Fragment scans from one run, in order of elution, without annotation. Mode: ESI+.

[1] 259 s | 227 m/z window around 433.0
|m/z (Th)|height|
|---:|---:|
|55.0546|556|
|59.0607|353|
|62.9293|50|
|83.0568|68|
|83.0932|210|
|91.0596|53|
|100.1156|1000|
|101.1179|69|
|111.0443|58|
|111.0555|155|
|210.1492|494|
|211.1527|66|
|227.1757|58|
|228.1598|240|
|337.2124|178|
|355.2231|134|
|373.2338|97|
|395.2157|184|

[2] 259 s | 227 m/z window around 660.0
|m/z (Th)|height|
|---:|---:|
|55.0182|67|
|55.0547|108|
|59.0607|198|
|70.0653|63|
|83.0932|203|
|85.0353|68|
|91.0629|68|
|100.1157|1000|
|111.0442|99|
|111.0555|254|
|128.1072|85|
|136.0620|74|
|138.0553|68|
|150.0778|77|
|164.9211|79|
|182.1543|98|
|373.2339|120|
|599.4012|81|

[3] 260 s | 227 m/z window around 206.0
|m/z (Th)|height|
|---:|---:|
|53.0390|286|
|55.0182|401|
|55.0546|979|
|56.0499|512|
|59.0607|433|
|68.0497|376|
|81.0522|518|
|82.0727|299|
|83.0680|769|
|95.0536|354|
|95.0648|762|
|96.0489|304|
|98.9789|385|
|100.1156|1000|
|111.0443|329|
|111.0555|480|
|123.0555|284|
|150.0777|418|

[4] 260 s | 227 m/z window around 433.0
|m/z (Th)|height|
|---:|---:|
|53.0390|43|
|55.0546|530|
|59.0607|345|
|83.0568|72|
|83.0932|208|
|91.0596|55|
|100.1157|1000|
|101.1179|67|
|111.0443|60|
|111.0555|139|
|210.1492|501|
|211.1529|59|
|227.1758|55|
|228.1599|230|
|337.2126|185|
|355.2232|140|
|373.2338|95|
|395.2158|180|

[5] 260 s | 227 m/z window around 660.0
|m/z (Th)|height|
|---:|---:|
|55.0547|81|
|59.0607|184|
|83.0932|197|
|84.0513|62|
|85.0354|59|
|91.0627|61|
|100.1157|1000|
|101.1179|78|
|111.0442|82|
|111.0555|242|
|128.1072|63|
|136.0621|76|
|138.0553|60|
|150.0779|72|
|164.9211|71|
|182.1544|102|
|373.2336|121|
|599.4015|76|

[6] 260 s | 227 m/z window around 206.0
|m/z (Th)|height|
|---:|---:|
|53.0390|298|
|55.0182|434|
|55.0546|949|
|56.0499|456|
|59.0607|385|
|65.0388|302|
|68.0497|348|
|69.0337|270|
|80.0545|277|
|81.0522|443|
|83.0680|766|
|95.0536|324|
|95.0648|715|
|98.9789|325|
|100.1156|1000|
|111.0443|290|
|111.0555|451|
|150.0778|367|

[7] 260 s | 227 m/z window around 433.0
|m/z (Th)|height|
|---:|---:|
|55.0546|497|
|59.0607|300|
|62.9294|43|
|83.0568|66|
|83.0932|200|
|91.0596|52|
|100.1156|1000|
|101.1179|65|
|111.0442|57|
|111.0555|146|
|210.1492|488|
|211.1527|60|
|227.1758|50|
|228.1598|228|
|337.2125|184|
|355.2231|134|
|373.2337|103|
|395.2158|173|

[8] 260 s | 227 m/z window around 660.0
|m/z (Th)|height|
|---:|---:|
|55.0547|84|
|59.0607|198|
|75.0465|56|
|83.0932|200|
|85.0353|61|
|91.0627|72|
|95.0536|56|
|100.1156|1000|
|111.0443|80|
|111.0555|227|
|128.1072|80|
|136.0621|61|
|138.0553|60|
|150.0777|83|
|164.9209|77|
|182.1543|86|
|373.2338|164|
|599.4019|77|

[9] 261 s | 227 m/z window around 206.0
|m/z (Th)|height|
|---:|---:|
|53.0390|315|
|54.0342|287|
|55.0182|444|
|55.0546|972|
|56.0499|434|
|59.0607|351|
|68.0497|331|
|79.0592|266|
|81.0522|455|
|83.0680|729|
|85.0353|279|
|95.0536|356|
|95.0648|681|
|98.9789|291|
|100.1156|1000|
|111.0442|314|
|111.0554|480|
|150.0777|424|

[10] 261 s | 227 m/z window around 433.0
|m/z (Th)|height|
|---:|---:|
|55.0546|522|
|59.0607|311|
|62.9293|47|
|83.0568|64|
|83.0932|212|
|91.0596|52|
|100.1156|1000|
|101.1179|66|
|111.0443|57|
|111.0555|131|
|210.1492|521|
|211.1528|61|
|227.1758|54|
|228.1598|235|
|337.2124|185|
|355.2232|138|
|373.2338|96|
|395.2157|162|

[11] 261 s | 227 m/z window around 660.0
|m/z (Th)|height|
|---:|---:|
|55.0547|80|
|59.0608|164|
|83.0932|207|
|84.0512|55|
|85.0353|53|
|91.0627|76|
|97.0319|70|
|100.1157|1000|
|101.1180|56|
|111.0443|91|
|111.0555|228|
|128.1071|54|
|136.0621|83|
|150.0778|82|
|164.9210|77|
|182.1544|101|
|373.2340|122|
|599.4023|86|

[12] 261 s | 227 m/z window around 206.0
|m/z (Th)|height|
|---:|---:|
|53.0390|294|
|55.0182|402|
|55.0546|903|
|56.0499|385|
|59.0607|363|
|65.0388|285|
|68.0497|299|
|80.0544|256|
|81.0522|443|
|83.0568|260|
|83.0680|695|
|95.0536|345|
|95.0648|651|
|98.9789|255|
|100.1156|1000|
|111.0442|284|
|111.0555|433|
|150.0777|387|

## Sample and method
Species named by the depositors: Air samples (PM2.5)
MS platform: Q Exactive HF-X
Preparation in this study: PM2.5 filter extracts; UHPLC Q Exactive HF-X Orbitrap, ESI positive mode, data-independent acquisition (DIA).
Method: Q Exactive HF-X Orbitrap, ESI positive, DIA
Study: MCOH LC-Orbitrap HRMS ESI+ POC Dataset
Keywords: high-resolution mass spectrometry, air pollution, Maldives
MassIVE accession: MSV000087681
